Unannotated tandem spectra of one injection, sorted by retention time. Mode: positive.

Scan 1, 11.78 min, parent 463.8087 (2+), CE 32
ms2 <- data.frame(Mz = c(463.8066, 446.2899, 84.0809, 454.7932, 455.2894, 454.2854, 81.0698, 445.7890, 445.2754, 130.0498, 402.2614, 423.2766, 86.0962, 441.8062, 84.0442, 418.2875, 375.2148, 437.2774, 100.1119, 441.2960, 130.0861, 432.2903),
  abundance = c(100, 63, 61, 60, 46, 33, 33, 30, 29, 28, 26, 25, 24, 21, 20, 19, 19, 19, 18, 16, 15, 13))

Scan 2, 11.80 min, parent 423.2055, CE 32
ms2 <- data.frame(Mz = c(391.1785, 329.1414, 409.1897, 373.1690, 347.1523, 303.1632, 301.1472, 355.1587, 283.1375, 56.9651, 311.1261, 285.1523, 223.1014, 337.1495, 205.0908),
  abundance = c(100, 93, 85, 17, 15, 14, 13, 12, 10, 10, 9, 9, 9, 8, 4))

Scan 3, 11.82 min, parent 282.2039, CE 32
ms2 <- data.frame(Mz = c(250.1778, 282.2035),
  abundance = c(100, 66))

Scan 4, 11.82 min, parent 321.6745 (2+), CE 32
ms2 <- data.frame(Mz = c(130.0501, 84.0444, 85.0285, 513.3036, 321.6750, 313.1635, 162.1125, 303.2341, 130.0840, 142.0335, 392.2772, 154.5958, 144.1027, 60.0810, 95.0858, 161.6052, 188.0379, 168.6121, 119.0858, 147.5894, 109.1014, 81.0698),
  abundance = c(100, 90, 53, 33, 21, 19, 18, 14, 14, 14, 13, 13, 13, 12, 12, 11, 9, 9, 8, 8, 8, 8))

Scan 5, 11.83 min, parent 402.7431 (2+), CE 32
ms2 <- data.frame(Mz = c(384.7330, 385.2216, 393.7389, 394.2430, 371.1555, 389.1620, 375.7284, 384.2285, 95.0855, 81.0700, 367.1942, 402.7415, 376.2309, 353.7347, 93.0691, 100.1110, 339.2015, 600.1327, 135.0802, 100.9317, 205.1233, 165.8079),
  abundance = c(100, 60, 52, 34, 31, 27, 27, 22, 20, 17, 17, 17, 15, 13, 9, 9, 9, 9, 9, 8, 8, 8))

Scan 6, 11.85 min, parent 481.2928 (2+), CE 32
ms2 <- data.frame(Mz = c(472.2897, 463.2852, 472.7883, 471.7885, 107.0491, 123.0436, 165.0547, 462.7968, 449.2993, 147.0441, 316.1971, 463.7831, 84.0811, 440.2811, 81.0702, 119.0500, 121.0652, 454.2776, 315.1959, 201.1464, 458.7955, 449.7850),
  abundance = c(100, 55, 52, 36, 30, 29, 27, 27, 26, 24, 23, 22, 21, 20, 19, 19, 15, 15, 15, 12, 11, 10))

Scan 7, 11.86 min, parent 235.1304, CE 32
ms2 <- data.frame(Mz = c(207.0545, 189.0445, 121.1012, 84.9599, 107.0856, 133.1018, 179.1078, 81.0703, 95.0852, 93.0699, 119.0863, 163.0301, 135.1176, 79.0541, 100.9909, 206.9280, 202.8985, 175.1500, 157.1014, 220.1300, 189.1277, 220.9076),
  abundance = c(100, 99, 97, 88, 88, 69, 54, 53, 47, 43, 42, 41, 39, 37, 37, 37, 36, 34, 34, 34, 33, 30))

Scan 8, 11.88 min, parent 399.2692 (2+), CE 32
ms2 <- data.frame(Mz = c(340.2448, 349.2501, 358.2546, 84.0807, 340.7446, 349.7526, 372.2552, 81.0695, 331.2402, 95.0858, 358.7579, 390.2589, 367.2654, 299.2032, 381.2643, 367.7615, 67.0542, 389.7574, 326.2477, 331.7354, 385.1946, 381.7522),
  abundance = c(100, 87, 68, 46, 34, 28, 25, 20, 20, 20, 18, 15, 15, 15, 13, 12, 12, 12, 12, 12, 11, 11))

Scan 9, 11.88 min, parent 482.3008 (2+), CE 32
ms2 <- data.frame(Mz = c(482.2943, 473.2946, 472.7901, 473.7923, 464.2873, 123.0441, 463.7872, 165.0543, 450.2925, 147.0442, 119.0493, 107.0493, 382.1974, 441.2826, 455.2776, 81.0698, 464.7858, 467.9117, 419.8575, 459.3032, 432.2758, 441.7865),
  abundance = c(100, 29, 19, 13, 13, 8, 8, 8, 7, 6, 6, 5, 5, 5, 4, 4, 4, 3, 3, 3, 3, 3))

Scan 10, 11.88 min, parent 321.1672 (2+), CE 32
ms2 <- data.frame(Mz = c(303.2321, 109.1013, 67.0544, 285.2216, 321.1662, 205.1596, 95.0855, 147.1169, 187.1474, 133.1015, 119.0859, 99.0803, 173.1325, 107.0854, 105.0700, 81.0700, 121.1016, 93.0702, 131.0860, 159.1168, 145.1014, 175.1475),
  abundance = c(100, 21, 16, 15, 13, 13, 12, 11, 10, 10, 9, 9, 8, 8, 8, 8, 8, 7, 7, 7, 6, 6))

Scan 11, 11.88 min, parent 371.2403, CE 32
ms2 <- data.frame(Mz = c(357.2035, 221.0768, 353.1686, 339.1989, 257.1125, 84.0815),
  abundance = c(100, 69, 60, 37, 19, 16))

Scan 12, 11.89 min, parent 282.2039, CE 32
ms2 <- data.frame(Mz = c(250.1777, 282.2038),
  abundance = c(100, 57))

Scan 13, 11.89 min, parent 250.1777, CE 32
ms2 <- data.frame(Mz = c(250.1779, 250.2996),
  abundance = c(100, 1))

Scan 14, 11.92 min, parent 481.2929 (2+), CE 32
ms2 <- data.frame(Mz = c(472.2879, 472.7892, 463.2834, 463.7805, 471.7839, 123.0441, 454.2763, 81.0697, 449.3039, 165.0546, 147.0446, 107.0495, 119.0491, 84.0805, 454.7771, 473.2927, 440.2776, 200.1435, 407.2355, 462.7833, 125.0965, 248.1643),
  abundance = c(100, 46, 40, 16, 12, 12, 11, 10, 10, 10, 8, 8, 7, 7, 7, 7, 6, 6, 6, 6, 6, 5))

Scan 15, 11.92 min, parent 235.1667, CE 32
ms2 <- data.frame(Mz = c(207.0540, 189.0437, 84.9592, 188.9685, 179.1078, 163.0292, 129.1384, 206.9248, 175.1120, 57.0702, 95.0853, 100.9909, 217.1202, 189.1627, 202.9832, 177.1218, 119.0855, 87.0536),
  abundance = c(100, 76, 67, 56, 51, 49, 45, 44, 42, 36, 36, 35, 34, 30, 30, 27, 27, 26))

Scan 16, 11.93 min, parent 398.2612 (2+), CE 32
ms2 <- data.frame(Mz = c(348.2420, 84.0805, 380.2474, 371.2478, 389.2529, 357.2460, 81.0697, 357.7487, 371.7573, 339.2378, 380.7511, 366.2567, 67.0538, 95.0857, 99.0803),
  abundance = c(100, 82, 79, 62, 54, 53, 44, 41, 29, 28, 27, 26, 20, 20, 20))

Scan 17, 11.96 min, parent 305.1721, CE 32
ms2 <- data.frame(Mz = c(220.8848, 218.8679, 202.8737, 219.8745, 201.8655, 67.9348, 290.9603, 234.9003, 242.9077, 203.8796, 51.9402, 84.9596, 216.8882, 230.8687, 273.1480, 221.8835, 276.8510, 236.8773, 185.8667),
  abundance = c(100, 92, 67, 36, 26, 26, 24, 18, 16, 15, 14, 13, 11, 11, 10, 9, 8, 8, 7))

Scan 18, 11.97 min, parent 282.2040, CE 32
ms2 <- data.frame(Mz = c(250.1778, 282.2043),
  abundance = c(100, 59))

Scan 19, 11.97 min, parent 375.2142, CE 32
ms2 <- data.frame(Mz = c(375.2143, 357.2061),
  abundance = c(100, 3))

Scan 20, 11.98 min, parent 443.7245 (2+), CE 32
ms2 <- data.frame(Mz = c(434.7093, 434.2878, 443.7257, 107.0493, 435.2281, 425.7039, 123.0444, 147.0442, 81.0698, 165.0539, 119.0492, 425.2870, 389.1495, 411.1572, 416.7106, 302.8099, 704.3738, 371.1488, 498.2898, 67.0541, 426.2711, 408.2099),
  abundance = c(100, 46, 45, 43, 43, 38, 24, 22, 22, 21, 17, 15, 14, 13, 12, 12, 11, 10, 10, 10, 10, 9))

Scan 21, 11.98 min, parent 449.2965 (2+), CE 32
ms2 <- data.frame(Mz = c(403.3036, 404.3160, 349.2209, 222.1486, 223.1525, 431.2970, 303.2146, 348.2170, 440.2914, 208.1335, 176.1437, 221.1392, 209.1367, 86.0967, 234.1476, 432.3048, 112.3168, 165.0779, 385.2976, 99.0808, 290.2128, 177.1482),
  abundance = c(100, 94, 82, 56, 43, 40, 30, 29, 27, 19, 18, 17, 17, 15, 15, 14, 14, 13, 12, 12, 12, 11))

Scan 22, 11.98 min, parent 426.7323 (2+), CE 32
ms2 <- data.frame(Mz = c(464.3014, 371.1511, 417.7239, 389.1620, 408.7163, 426.7326, 418.2225, 409.2230, 446.2894, 465.3048, 399.7104, 81.0704, 400.2144, 394.1996, 390.1673, 395.1979, 373.1696, 417.2244, 372.1518, 413.1893, 301.6538, 222.1521),
  abundance = c(100, 83, 43, 39, 39, 35, 29, 26, 24, 18, 14, 11, 11, 10, 8, 8, 8, 8, 8, 7, 7, 7))

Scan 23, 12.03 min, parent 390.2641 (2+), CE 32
ms2 <- data.frame(Mz = c(358.2028, 84.0806, 390.2692, 359.2635, 381.2544, 349.2511, 372.2480, 81.0697, 340.2442, 373.1722, 359.7647, 350.2554, 55.0548, 372.1491, 339.7398, 340.7427, 99.0802, 331.2361, 69.0694, 122.0297, 233.4054, 560.3583),
  abundance = c(100, 84, 63, 49, 46, 43, 38, 30, 25, 21, 21, 21, 20, 18, 16, 15, 15, 14, 14, 13, 12, 12))

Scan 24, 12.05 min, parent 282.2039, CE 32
ms2 <- data.frame(Mz = c(250.1778, 282.2038),
  abundance = c(100, 65))

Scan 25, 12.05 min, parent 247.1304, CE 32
ms2 <- data.frame(Mz = c(247.1282, 233.0418, 219.0274, 219.0910, 189.0150, 232.9259, 84.9589, 201.0154, 184.9112, 203.0315, 187.1463, 200.9445, 218.9522, 171.0067, 201.0800, 215.0307, 158.9263, 183.9114, 131.0863, 153.9232, 182.9385, 204.9346),
  abundance = c(100, 18, 15, 14, 9, 9, 9, 8, 8, 7, 6, 6, 5, 5, 5, 5, 4, 4, 3, 3, 3, 3))

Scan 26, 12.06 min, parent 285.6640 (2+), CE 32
ms2 <- data.frame(Mz = c(130.0864, 285.6631, 162.1125, 234.1506, 289.1227, 271.1190, 84.9601, 144.1029, 231.1355, 85.0287, 95.0860, 76.0392, 145.0653, 98.0602, 55.0547, 81.0698, 238.8724, 69.0701, 256.8831, 209.1365, 116.0173, 240.8686),
  abundance = c(100, 83, 75, 62, 62, 55, 50, 46, 40, 38, 36, 33, 28, 25, 25, 24, 22, 22, 21, 21, 19, 19))

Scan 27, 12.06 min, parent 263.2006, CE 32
ms2 <- data.frame(Mz = c(203.1797, 119.0858, 105.0700, 133.1013, 245.1906, 147.0805, 91.0545, 179.1080, 161.0959, 165.0916, 147.1172, 93.0700, 193.1257, 121.1008, 161.1323, 131.0856, 107.0857, 95.0855, 81.0702, 57.0701, 175.1122, 117.0697),
  abundance = c(100, 94, 61, 58, 34, 33, 30, 29, 25, 20, 20, 17, 15, 13, 13, 12, 12, 12, 12, 11, 11, 11))

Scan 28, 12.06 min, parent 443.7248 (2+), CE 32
ms2 <- data.frame(Mz = c(498.2859, 434.7071, 371.1528, 425.7069, 389.1610, 434.2976, 435.2118, 425.1925, 123.0442, 107.0492, 81.0701, 480.2774, 345.1180, 499.2849, 416.2645, 426.2035, 147.0441, 165.0542, 411.2000, 119.0490, 69.0701, 95.0867),
  abundance = c(100, 96, 92, 53, 50, 42, 42, 36, 27, 24, 23, 22, 19, 19, 19, 18, 17, 17, 15, 14, 12, 10))

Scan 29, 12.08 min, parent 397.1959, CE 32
ms2 <- data.frame(Mz = c(397.1941, 88.9970, 81.0695, 379.1855, 383.1403, 335.1575, 353.1712, 62.9817, 84.0805, 229.0872),
  abundance = c(100, 2, 2, 2, 2, 2, 2, 2, 2, 1))

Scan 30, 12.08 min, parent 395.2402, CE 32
ms2 <- data.frame(Mz = c(395.2440, 381.1379, 110.0716, 376.7291, 377.2425, 362.7427, 95.0611, 385.7504, 297.6913, 353.7430, 82.0531, 76.1054),
  abundance = c(100, 3, 1, 1, 1, 1, 1, 1, 1, 1, 1, 1))

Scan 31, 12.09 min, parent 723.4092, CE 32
ms2 <- data.frame(Mz = c(723.4078, 705.3927, 110.0707, 86.0961, 354.9801),
  abundance = c(100, 11, 5, 5, 3))

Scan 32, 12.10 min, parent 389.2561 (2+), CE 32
ms2 <- data.frame(Mz = c(357.2018, 84.0809, 371.2480, 371.1523, 81.0700, 348.2425, 348.7461, 375.1894, 380.2513, 362.2402, 55.0546, 330.7241, 339.2383, 339.7361, 371.7434, 67.0545, 97.0649, 95.0857, 85.0655, 341.2188, 350.2237, 309.2135),
  abundance = c(100, 37, 14, 10, 10, 8, 8, 8, 8, 7, 6, 6, 5, 5, 5, 5, 5, 5, 4, 4, 4, 4))

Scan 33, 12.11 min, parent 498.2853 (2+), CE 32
ms2 <- data.frame(Mz = c(498.2881, 489.2812, 123.0441, 480.2791, 489.7830, 165.0553, 107.0493, 147.0430, 81.0700, 119.0494, 466.2788, 475.2856, 121.0652, 488.7759, 480.7733, 446.2946, 110.0706, 475.7872, 136.0763, 452.2798, 480.1466, 84.0815),
  abundance = c(100, 19, 14, 11, 11, 11, 11, 8, 7, 6, 5, 5, 4, 4, 3, 3, 3, 3, 2, 2, 2, 2))

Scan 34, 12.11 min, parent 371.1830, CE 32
ms2 <- data.frame(Mz = c(371.1795, 353.1731, 202.8713, 302.7843, 241.0757, 84.0804),
  abundance = c(100, 6, 4, 3, 3, 3))

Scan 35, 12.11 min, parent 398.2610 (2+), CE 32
ms2 <- data.frame(Mz = c(357.2444, 381.2010, 348.2399, 380.2510, 84.0807, 389.2525, 81.0700, 380.7399, 348.7361, 678.3672, 371.2474, 609.9651, 55.9053, 127.0733, 63.1212, 790.7579, 271.1055, 67.5282),
  abundance = c(100, 92, 88, 84, 72, 71, 62, 57, 51, 50, 46, 45, 44, 40, 40, 39, 38, 34))

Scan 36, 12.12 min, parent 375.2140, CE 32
ms2 <- data.frame(Mz = c(375.2146, 357.2017),
  abundance = c(100, 4))

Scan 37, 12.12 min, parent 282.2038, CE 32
ms2 <- data.frame(Mz = c(250.1779, 282.2047),
  abundance = c(100, 59))

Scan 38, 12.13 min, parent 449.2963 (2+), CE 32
ms2 <- data.frame(Mz = c(440.2887, 403.3024, 431.2912, 440.7930, 222.1492, 223.1529, 234.1485, 431.7891, 112.3187, 208.1317, 289.1977, 334.2137, 81.0699, 385.2993, 112.3342, 71.0857, 248.1696, 86.0967, 408.7840, 220.1330, 90.2681, 383.2476),
  abundance = c(100, 85, 69, 53, 46, 41, 16, 15, 15, 14, 14, 13, 12, 12, 11, 9, 9, 8, 8, 8, 8, 8))

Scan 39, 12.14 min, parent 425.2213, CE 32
ms2 <- data.frame(Mz = c(393.1954, 411.2054, 375.1852, 425.2160, 357.1736, 300.2040, 305.1863, 241.0742, 267.0896),
  abundance = c(100, 35, 35, 16, 8, 8, 6, 5, 3))

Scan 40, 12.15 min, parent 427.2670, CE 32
ms2 <- data.frame(Mz = c(427.2695, 373.1716, 395.1674, 81.0703, 417.7203),
  abundance = c(100, 1, 1, 1, 1))

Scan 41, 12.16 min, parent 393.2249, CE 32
ms2 <- data.frame(Mz = c(393.2209, 375.1854, 357.1777, 305.1800, 321.1374, 379.2062, 241.0737, 217.0165, 302.7831, 265.1428, 303.1668, 267.0857, 365.1899, 161.9878, 185.0133, 53.9291),
  abundance = c(100, 15, 3, 3, 2, 2, 2, 1, 1, 1, 1, 1, 1, 1, 1, 1))

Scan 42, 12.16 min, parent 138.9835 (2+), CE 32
ms2 <- data.frame(Mz = c(83.9768, 51.9342, 56.3122, 129.1698),
  abundance = c(100, 99, 98, 83))

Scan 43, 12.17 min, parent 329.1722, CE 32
ms2 <- data.frame(Mz = c(329.1722, 311.1615),
  abundance = c(100, 2))

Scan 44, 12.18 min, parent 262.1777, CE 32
ms2 <- data.frame(Mz = c(262.1805, 119.0858, 120.0892, 71.0854, 148.0844, 99.0802, 147.0807, 84.9595, 72.0885, 174.9012, 248.9012, 164.1140, 173.0817, 163.1116, 100.0832, 146.1042, 202.8982),
  abundance = c(100, 3, 3, 3, 2, 2, 2, 2, 2, 2, 2, 1, 1, 1, 1, 1, 1))

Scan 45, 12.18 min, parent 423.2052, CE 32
ms2 <- data.frame(Mz = c(391.1793, 373.1686, 409.1898, 303.1633, 321.1753, 265.0762, 183.0331, 355.1577, 239.0580, 165.0225, 221.0496, 283.0881, 247.1096, 423.2010, 347.1930, 211.0275, 193.0179),
  abundance = c(100, 44, 34, 15, 10, 9, 9, 8, 8, 7, 6, 5, 4, 4, 4, 4, 3))

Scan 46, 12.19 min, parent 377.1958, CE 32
ms2 <- data.frame(Mz = c(359.2166, 363.1469, 199.0752, 345.1349, 56.9651, 341.1704, 319.1584, 301.1481, 295.1696, 265.1128, 299.1633, 247.1007, 333.1400, 71.0853),
  abundance = c(100, 40, 27, 17, 17, 16, 13, 11, 9, 9, 8, 8, 7, 7))

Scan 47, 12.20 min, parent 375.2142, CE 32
ms2 <- data.frame(Mz = c(375.2143, 357.2018),
  abundance = c(100, 4))

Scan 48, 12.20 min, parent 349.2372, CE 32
ms2 <- data.frame(Mz = c(299.2006, 349.2322, 331.2271, 317.2119, 271.2086, 281.1910, 245.1896, 85.0284, 257.1906, 169.1015, 131.0851, 289.2173, 253.1962, 275.2029, 239.1804, 145.1016, 215.1436, 313.2162, 183.1172, 173.0962, 187.1117, 159.1167),
  abundance = c(100, 79, 70, 47, 40, 40, 35, 27, 25, 24, 23, 22, 22, 21, 19, 19, 19, 18, 18, 16, 16, 15))

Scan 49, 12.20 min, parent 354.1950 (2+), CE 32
ms2 <- data.frame(Mz = c(303.1635, 373.1689, 391.1797, 321.1734, 347.1928, 263.2010, 354.1959, 81.0701, 304.1661, 374.1720, 245.1920, 392.1834, 299.1988, 329.1716, 119.0859, 317.2133, 161.1320, 67.0545, 147.1160, 93.0705, 105.0698, 322.1757),
  abundance = c(100, 79, 75, 72, 27, 23, 21, 14, 14, 14, 13, 13, 12, 12, 11, 10, 10, 10, 10, 10, 9, 9))

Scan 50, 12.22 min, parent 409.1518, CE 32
ms2 <- data.frame(Mz = c(391.1694, 185.0111, 373.1686, 265.0717, 203.0213, 131.0004, 209.0109, 377.2025, 303.1655, 319.1175, 165.0224, 140.9841, 363.1499, 182.9959, 321.1639, 211.0284, 355.1567, 183.0332, 239.0595, 184.0039, 191.0384, 237.0426),
  abundance = c(100, 63, 45, 41, 30, 27, 14, 12, 12, 11, 10, 10, 9, 9, 9, 8, 8, 8, 8, 7, 7, 7))

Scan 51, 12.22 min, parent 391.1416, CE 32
ms2 <- data.frame(Mz = c(373.1688, 303.1634, 265.0676, 329.2106, 321.1766, 165.0226, 183.0337, 185.0112, 355.1575, 239.0596, 377.1913, 221.0461, 149.0237, 247.1082, 283.0888, 347.1934, 211.0274, 181.0163, 193.0172, 56.9649, 199.0281, 203.0205),
  abundance = c(100, 32, 32, 30, 22, 20, 19, 19, 18, 15, 15, 14, 13, 11, 11, 10, 10, 9, 8, 8, 8, 7))

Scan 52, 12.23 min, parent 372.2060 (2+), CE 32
ms2 <- data.frame(Mz = c(301.2144, 391.1821, 84.0810, 302.7831, 55.0545, 358.1896, 91.9828, 319.2250),
  abundance = c(100, 38, 37, 32, 26, 25, 23, 23))

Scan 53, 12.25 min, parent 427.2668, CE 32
ms2 <- data.frame(Mz = c(427.2672),
  abundance = c(100))

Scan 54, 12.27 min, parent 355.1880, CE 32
ms2 <- data.frame(Mz = c(355.1879),
  abundance = c(100))

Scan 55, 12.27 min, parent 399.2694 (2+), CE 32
ms2 <- data.frame(Mz = c(349.2526, 358.2560, 372.2524, 84.0810, 340.2422, 381.2780, 358.7578, 349.7523, 381.7578, 299.2025, 390.2612, 340.7458, 81.0698, 367.2618, 363.2533, 463.3203, 331.2311, 357.7459, 99.0800, 390.7720, 281.1894, 317.2096),
  abundance = c(100, 99, 88, 85, 66, 59, 49, 41, 41, 36, 34, 29, 27, 26, 24, 23, 22, 20, 19, 19, 19, 19))

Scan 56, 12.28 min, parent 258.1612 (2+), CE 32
ms2 <- data.frame(Mz = c(85.0286, 162.1129, 148.5967, 141.5882, 338.2340, 57.0703, 243.9339, 324.2173, 121.0648, 394.2945, 107.0494, 227.4517, 212.9459, 69.0699, 256.1554, 284.1838, 60.0812, 135.0798, 83.0852, 105.0005, 310.2021, 229.9277),
  abundance = c(100, 81, 57, 32, 32, 32, 31, 31, 29, 29, 28, 28, 24, 23, 23, 22, 22, 21, 20, 18, 18, 18))

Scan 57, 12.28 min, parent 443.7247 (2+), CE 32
ms2 <- data.frame(Mz = c(434.7151, 373.1686, 514.2769, 81.0698, 425.7068, 434.2862, 435.2640, 355.1577, 371.1511, 498.2834, 411.1632, 107.0489, 425.1888, 84.0812, 123.0440, 381.2020, 389.1455, 99.0808, 376.6778, 515.2788, 496.2809, 165.0549),
  abundance = c(100, 79, 78, 52, 51, 49, 37, 34, 29, 27, 24, 21, 18, 18, 17, 17, 17, 15, 15, 14, 13, 13))

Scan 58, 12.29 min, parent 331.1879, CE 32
ms2 <- data.frame(Mz = c(331.1881, 313.1776),
  abundance = c(100, 2))

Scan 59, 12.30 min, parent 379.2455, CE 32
ms2 <- data.frame(Mz = c(379.2495, 365.1636, 347.1525, 361.2462, 329.1430, 365.2596, 348.1609, 201.0904, 171.0728, 56.9652, 185.1002),
  abundance = c(100, 28, 26, 8, 6, 2, 2, 2, 1, 1, 1))

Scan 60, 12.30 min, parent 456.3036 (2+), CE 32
ms2 <- data.frame(Mz = c(456.3058, 447.2988, 447.7992, 438.2946, 84.0807, 438.7959, 446.8112, 81.0700, 437.7989, 424.2963, 429.2934, 248.1673, 86.0969, 448.3121, 390.2592, 406.2839, 125.0968, 69.0702, 415.2853, 424.7922, 99.0807, 67.0546),
  abundance = c(100, 61, 29, 25, 13, 12, 12, 10, 10, 9, 8, 7, 7, 6, 5, 5, 5, 5, 4, 4, 4, 4))

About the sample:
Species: Homo sapiens
Mass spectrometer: Thermo Q Exactive HF-X Orbitrap
Sample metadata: birth outcome: Not-live birth; clinical group: low semen quality; material: seminal plasma; seminal quality: LSQ
Dataset: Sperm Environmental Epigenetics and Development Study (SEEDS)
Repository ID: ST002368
